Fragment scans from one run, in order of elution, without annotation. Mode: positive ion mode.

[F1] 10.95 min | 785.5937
mz,intensity
124.0590,6
367.3040,1
375.2416,7
376.2471,2
405.2568,1
425.2466,1
497.3416,2
498.3416,1
499.3575,19
500.3613,4
501.3597,1
563.4652,1
653.5466,1
654.5479,1
782.6443,1
782.7057,1
783.4228,1
783.6274,12
785.5923,100

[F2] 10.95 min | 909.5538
mz,intensity
104.0750,3
124.0584,6
132.0741,3
307.0768,3
537.2220,28
538.2262,8
555.2435,19
556.2402,9
557.2360,6
581.2153,15
582.2142,4
583.2267,3
587.2599,20
588.2620,5
589.2651,3
613.2403,13
614.2435,11
628.2440,5
629.2278,13
630.2260,8
631.2497,100
632.2563,37
633.2542,6
715.5945,2
905.6423,4
906.6348,6
907.6889,3
909.5540,79

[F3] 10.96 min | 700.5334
mz,intensity
97.0689,2
123.0869,2
181.0628,2
289.1670,6
295.1360,2
311.2646,2
352.2525,17
353.2547,6
409.3788,2
416.2527,100
417.2589,30
418.2503,6
479.2593,3
591.3848,15
592.3897,2
697.5480,10
698.5536,4
700.5297,9

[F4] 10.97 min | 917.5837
mz,intensity
480.2492,3
503.2411,10
504.2445,4
521.2502,8
547.2303,3
552.2708,14
553.2743,6
565.2432,16
566.2466,6
579.2594,46
580.2630,23
581.2684,5
606.2457,9
607.2540,30
608.2573,11
609.2565,3
638.2739,3
639.2814,73
640.2844,33
641.2869,6
799.5540,9
800.5576,6
858.5696,4
859.5721,3
885.5560,44
886.5584,27
887.5630,8
917.5831,100

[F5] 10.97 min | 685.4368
mz,intensity
685.4366,100

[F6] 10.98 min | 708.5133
mz,intensity
439.1983,15
440.2034,4
495.2620,87
496.2651,26
497.2679,5
551.3260,100
552.3292,36
553.3326,7
607.3906,98
608.3947,42
609.3983,8
639.4932,2
663.4534,84
664.4575,39
665.4615,9
705.5124,3
708.5125,4

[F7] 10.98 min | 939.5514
mz,intensity
525.2075,4
543.2214,7
555.1852,11
556.1887,5
557.1905,2
574.2440,7
575.2424,3
576.2385,2
601.2286,100
602.2305,44
603.2286,23
604.2327,9
628.2166,6
629.2251,27
630.2283,19
631.2252,6
660.2415,19
661.2460,14
662.2461,9
663.2509,3
879.5338,9
880.5355,7
881.5327,4
939.5591,7

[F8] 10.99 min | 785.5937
mz,intensity
123.0642,4
124.0593,100
125.0583,7
375.2397,20
376.2425,5
499.3574,11
500.3578,6
663.4536,2
782.6140,2
782.6838,3
783.6281,30
785.5949,78

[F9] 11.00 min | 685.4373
mz,intensity
685.4370,100

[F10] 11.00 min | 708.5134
mz,intensity
439.1975,15
440.2017,4
495.2622,83
496.2657,27
497.2704,3
551.3266,100
552.3296,38
553.3317,7
607.3908,94
608.3945,42
609.3973,9
663.4545,75
664.4575,38
665.4602,9

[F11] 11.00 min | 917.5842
mz,intensity
503.2389,10
521.2536,10
551.2592,8
552.2703,18
553.2652,7
565.2452,18
566.2498,6
579.2584,38
580.2634,25
581.2711,6
593.2429,5
606.2500,9
607.2543,23
608.2572,7
638.2673,5
639.2824,94
640.2854,32
643.2755,10
685.4356,13
686.4363,5
799.5541,7
800.5512,8
858.5646,6
859.5684,5
885.5569,35
886.5588,21
887.5646,7
917.5844,100

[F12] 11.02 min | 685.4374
mz,intensity
685.4374,100

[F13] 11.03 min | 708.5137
mz,intensity
439.1981,15
440.2011,4
495.2622,85
496.2661,27
497.2691,4
551.3269,100
552.3298,36
553.3338,7
607.3904,91
608.3940,38
609.3962,8
663.4547,73
664.4572,34
665.4594,8
708.5139,3

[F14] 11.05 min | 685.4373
mz,intensity
685.4370,100

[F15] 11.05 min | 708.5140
mz,intensity
383.1364,4
439.1973,15
440.2032,5
495.2623,89
496.2668,31
497.2690,5
551.3267,96
552.3314,39
553.3336,7
607.3900,100
608.3942,35
609.4002,8
639.4912,3
663.4549,64
664.4570,33
665.4595,6
705.5685,3
708.5168,2

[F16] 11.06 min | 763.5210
mz,intensity
90.9449,2
98.0423,2
101.0402,100
102.0431,5
102.0973,7
128.1145,4
377.2207,17
378.2261,11
379.2298,3
383.3565,3
759.5886,5
760.5987,35
761.6012,14

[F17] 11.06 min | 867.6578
mz,intensity
585.4070,1
591.2606,12
592.2584,4
593.2706,1
865.6947,1
865.7726,1
867.6575,100

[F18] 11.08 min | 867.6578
mz,intensity
585.3968,1
591.2614,7
592.2648,2
593.2664,1
865.6749,1
865.7358,1
867.6598,100

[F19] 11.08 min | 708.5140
mz,intensity
237.0967,2
311.1474,2
383.1387,3
427.2914,3
439.1987,19
440.1966,4
495.2621,100
496.2626,26
497.2692,3
498.2700,2
551.3297,87
552.3293,31
553.3375,7
554.3381,2
607.3909,93
608.3953,32
609.4021,5
639.4961,8
640.5038,3
663.4545,51
664.4576,33
665.4646,4
705.5063,5
706.0010,4

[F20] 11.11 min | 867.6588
mz,intensity
585.3933,1
591.2536,1
865.6487,1
865.6866,1
867.6586,100

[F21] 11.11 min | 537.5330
mz,intensity
281.2816,15
282.2663,100
283.2687,18
284.2735,3
299.2924,18
300.2962,4
537.5317,3

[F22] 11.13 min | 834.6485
mz,intensity
831.6047,1
831.7136,1
832.6154,1
834.6477,100

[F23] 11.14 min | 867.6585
mz,intensity
104.0765,1
169.0613,1
195.0792,1
279.1432,1
365.1823,1
585.3947,1
592.2605,1
796.6036,1
807.6312,1
811.4639,1
812.4615,1
864.6266,2
864.7075,1
865.6547,2
865.7041,3
867.6591,100

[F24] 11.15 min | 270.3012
mz,intensity
85.0677,2
102.0975,3
107.0558,3
119.0571,2
133.0725,2
147.0918,3
148.0630,3
156.1514,2
170.1669,2
184.1845,4
186.2009,36
187.1304,2
187.2067,2
212.9905,2
226.2343,19
227.2415,2
228.2481,2
268.2454,4
270.3008,100

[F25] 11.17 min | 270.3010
mz,intensity
70.0280,2
83.0515,2
91.0222,2
97.0681,2
102.0962,4
105.0383,2
109.0704,4
128.1170,3
158.1664,2
173.1085,3
186.1994,34
187.2025,3
226.2334,15
254.2331,3
268.2498,2
270.3013,100

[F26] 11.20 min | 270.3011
mz,intensity
93.0396,2
102.0963,4
107.0567,3
114.0966,2
121.0716,2
123.0885,2
133.0780,2
148.0608,2
156.0719,2
184.1868,2
186.2008,28
187.2046,5
226.2339,9
227.2417,3
254.2335,3
268.2505,2
270.3014,100

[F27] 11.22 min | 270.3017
mz,intensity
81.0375,2
95.0534,2
102.0949,3
105.0374,2
142.1326,2
156.1521,2
159.0926,2
184.1865,4
186.2007,33
187.2023,2
204.0415,2
226.2355,15
227.2345,2
230.1238,2
268.2484,3
270.3003,100

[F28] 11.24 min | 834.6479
mz,intensity
145.0759,1
170.0930,1
210.1672,1
217.1018,1
226.9390,2
335.1342,1
552.2786,1
553.2785,1
565.4462,1
583.4361,1
654.6003,1
801.5900,1
802.5924,1
830.6164,1
831.1083,3
831.6023,5
832.6058,3
832.7170,1
834.6481,100

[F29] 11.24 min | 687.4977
mz,intensity
241.1772,3
279.1072,97
280.1101,13
281.1129,4
297.2461,3
684.5911,3
685.4359,94
685.5579,3
687.4985,100

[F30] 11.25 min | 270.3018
mz,intensity
83.0511,3
95.0514,2
102.0982,2
107.0554,4
114.0993,2
119.0578,3
131.0613,3
145.0803,2
148.0889,2
184.1853,4
185.1040,2
186.1096,2
186.2003,28
187.2028,9
215.1612,2
226.2354,11
270.3007,100

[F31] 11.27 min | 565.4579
mz,intensity
93.0372,1
109.0712,3
121.0752,3
135.0945,2
137.0698,2
158.9398,2
199.1303,1
226.9336,2
243.1731,1
252.2499,4
264.2544,19
265.1222,2
265.2559,3
266.2620,1
267.2619,2
277.1293,2
279.1840,1
282.2658,7
283.2686,2
299.3080,2
309.2100,6
310.2093,3
310.2974,3
311.2812,2
345.1601,1
563.3705,4
563.4586,3
565.4590,100

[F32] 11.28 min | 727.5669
mz,intensity
104.0778,2
319.1769,62
320.1797,14
321.1852,2
341.1908,1
347.2080,2
588.5299,4
589.5437,3
685.4355,22
686.4382,10
687.4339,2
724.5792,3
725.5869,4
725.6514,3
727.5677,100

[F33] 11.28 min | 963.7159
mz,intensity
299.1560,2
307.2498,2
309.2604,3
328.1864,2
343.2136,4
599.1439,2
627.1636,2
647.4665,2
669.1718,1
686.1683,9
687.1864,4
688.1865,7
688.2977,2
689.1679,2
961.6601,2
963.7173,100

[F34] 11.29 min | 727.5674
mz,intensity
104.0771,2
109.0721,2
132.0752,2
179.0891,2
315.1860,3
319.1766,81
320.1805,13
321.1841,2
349.1941,2
381.3438,2
428.3668,2
588.5282,5
589.5393,4
685.4359,23
686.4425,8
687.4442,3
724.5552,2
725.5897,3
727.5667,100

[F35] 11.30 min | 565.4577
mz,intensity
67.0190,2
81.0373,2
107.0576,2
123.0136,3
133.0711,2
147.0931,2
177.1385,2
205.1476,2
226.9335,3
233.0685,2
252.2506,5
264.2549,36
265.2560,13
267.2567,3
279.1825,3
282.2668,9
283.2703,3
284.2803,2
309.2068,11
310.2121,2
310.3004,2
311.2845,2
562.5367,2
563.3158,2
563.3634,5
563.4433,6
563.4984,2
565.4583,100

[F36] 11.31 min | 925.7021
mz,intensity
226.9368,1
539.2186,1
583.2115,1
584.2106,2
585.1959,1
593.2008,1
594.1982,1
611.2096,1
625.2220,9
626.2224,10
627.2180,11
628.2206,4
629.2169,1
642.2260,3
643.2274,11
644.2350,15
645.2303,12
646.2297,6
647.2246,2
904.5212,1
905.5256,1
921.5491,1
921.6973,6
922.5331,6
922.6996,3
923.5368,7
923.6884,2
925.7017,100

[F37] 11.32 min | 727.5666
mz,intensity
104.0764,2
135.0883,2
161.1106,2
215.1602,2
315.1759,2
319.1769,75
320.1793,19
349.1909,4
381.3390,2
383.3554,2
685.4363,20
686.4385,6
687.4384,2
724.5768,2
725.5450,2
725.5867,2
727.5678,100

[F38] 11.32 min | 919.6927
mz,intensity
551.2656,21
552.2672,13
553.2738,4
565.1949,2
582.2051,2
583.2124,6
593.1924,4
607.2524,2
621.2693,4
622.2725,2
625.2207,56
626.2231,22
627.2207,15
628.2209,3
638.2680,2
639.2820,9
640.2872,4
642.2276,10
643.2314,44
644.2334,15
645.2288,12
646.2318,2
830.5845,4
903.5218,7
904.5244,4
905.5278,3
917.5901,17
919.6907,100

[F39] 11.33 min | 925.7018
mz,intensity
565.2062,2
583.2069,3
584.2133,3
585.2148,3
586.2021,2
593.1948,3
594.1949,2
595.1971,2
625.2224,23
626.2268,29
627.2206,32
628.2225,13
642.2265,2
643.2365,15
644.2338,19
645.2305,19
646.2353,8
647.2260,2
904.5277,4
905.5166,4
906.5288,3
921.5414,1
921.6989,9
922.5372,10
922.6998,4
923.5365,8
923.7155,2
925.7029,100

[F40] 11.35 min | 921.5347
mz,intensity
551.2626,7
552.2687,6
565.2018,5
583.2083,5
584.2072,2
593.1944,8
594.1953,2
595.1924,3
625.2209,100
626.2227,41
627.2180,38
628.2227,14
639.2805,3
640.2877,3
642.2252,10
643.2306,40
644.2325,20
645.2300,21
646.2339,4
903.5223,11
904.5290,9
905.5297,6
906.5237,3
917.5897,3
918.5942,5
919.5826,3
919.6920,34
921.5333,12

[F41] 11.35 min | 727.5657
mz,intensity
147.0931,2
165.0685,2
319.1774,79
320.1813,15
321.1770,2
349.1886,5
381.3406,3
383.3578,2
685.4354,35
686.4416,12
687.4455,3
724.5873,5
725.5439,2
725.5954,4
727.5651,100

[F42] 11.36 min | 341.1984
mz,intensity
105.0429,8
147.0909,9
204.0411,10
339.1796,21
341.1997,100

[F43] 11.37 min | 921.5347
mz,intensity
551.2670,6
552.2665,3
565.1968,5
582.2034,2
583.2123,5
593.1959,9
594.1937,3
595.1917,3
621.2699,4
622.2733,3
625.2215,100
626.2237,42
627.2192,36
628.2249,13
639.2772,3
640.2916,2
642.2231,10
643.2317,45
644.2333,16
645.2312,14
646.2366,5
903.5235,12
904.5328,8
905.5258,7
918.5911,5
919.5888,2
919.6877,10
921.5355,10

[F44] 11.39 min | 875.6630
mz,intensity
104.0760,1
132.0785,1
307.2505,1
533.2523,3
534.2577,4
535.2587,1
565.2745,1
592.2709,3
593.2741,11
594.2766,9
595.2788,3
739.5992,1
741.5646,1
811.4613,3
812.4625,2
871.5799,2
871.7260,1
872.5898,17
873.1238,4
873.4285,1
873.5092,1
873.6052,6
873.7024,2
874.1216,2
875.6628,100

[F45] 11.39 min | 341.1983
mz,intensity
147.0867,5
197.1032,9
239.1320,6
339.1359,6
339.1773,14
341.1970,100

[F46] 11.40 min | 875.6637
mz,intensity
104.0758,1
308.2584,1
361.2773,1
445.3223,1
447.2872,1
459.2010,1
533.2531,4
534.2559,4
535.2607,1
536.2440,1
565.2463,1
592.2698,4
593.2753,13
594.2806,9
595.2835,3
603.2803,2
773.0903,1
811.4662,4
812.4813,1
871.5823,3
872.5828,18
872.7622,1
873.1174,4
873.5955,11
874.1207,1
875.6645,100

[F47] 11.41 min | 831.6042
mz,intensity
104.0760,2
224.1851,1
267.0706,2
285.0767,2
355.1801,1
403.2348,1
552.2774,2
553.2816,2
563.4584,1
607.3478,1
627.4498,1
661.4730,1
719.4759,4
720.4726,1
721.4957,1
743.5623,1
767.5938,1
802.0892,1
827.6994,1
828.5443,1
828.6161,2
828.6755,3
829.1445,1
829.4996,1
829.6083,11
831.6054,100

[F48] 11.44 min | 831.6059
mz,intensity
85.0689,1
104.0750,1
124.0601,1
158.9387,1
267.0681,2
309.2718,1
407.2344,1
503.3409,1
553.2736,2
603.4657,1
607.3448,1
608.3568,1
689.4775,1
704.5816,1
719.4778,3
720.4745,3
721.4853,1
773.5920,1
774.6193,1
775.5395,1
811.6104,1
815.6615,1
827.6749,3
828.2811,1
828.6428,4
828.7176,1
829.6315,7
831.6176,100

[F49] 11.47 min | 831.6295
mz,intensity
104.0775,1
177.0700,1
182.1330,1
265.0547,1
335.1782,1
371.2511,1
403.2383,1
458.2767,1
527.2722,1
553.2458,1
608.3406,1
719.4699,3
720.4760,2
766.5726,1
799.6278,1
802.0878,1
811.6150,1
812.6279,1
827.6260,1
828.6595,2
829.4411,1
829.6088,8
830.1044,5
831.6299,100

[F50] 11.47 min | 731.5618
mz,intensity
83.0515,4
109.0706,2
147.0918,5
149.1064,5
161.1096,6
175.1262,2
215.1636,4
243.1944,2
257.2112,3
297.2443,3
347.2456,2
349.1895,90
350.1920,22
351.1998,2
379.3292,3
381.3449,7
382.3495,2
383.3600,9
384.3647,3
425.1700,2
428.3708,6
429.3687,2
603.4672,2
728.5940,6
729.4046,2
729.5972,12
730.0381,3
731.5632,100

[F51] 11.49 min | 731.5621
mz,intensity
147.0930,2
149.1068,2
161.1080,6
163.1237,3
175.1263,2
179.1230,3
273.2449,2
349.1893,82
350.1905,17
351.1976,5
369.3473,2
381.3464,6
383.3628,4
428.3693,7
687.4412,5
728.6124,7
729.5872,7
731.5607,100

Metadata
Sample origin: Sarcophyton trocheliophorum
Instrument: maXis
Sample: method: C18 reverse phase, ESI positive, maXis; latitude and longitude as deposited: 7.31 N, 134.52 E; material: soft coral crude extract; setting: KB Channel; extract: dichloromethane-methanol (1:1)
Title: Sarcophyton coral samples from Palau
Keywords: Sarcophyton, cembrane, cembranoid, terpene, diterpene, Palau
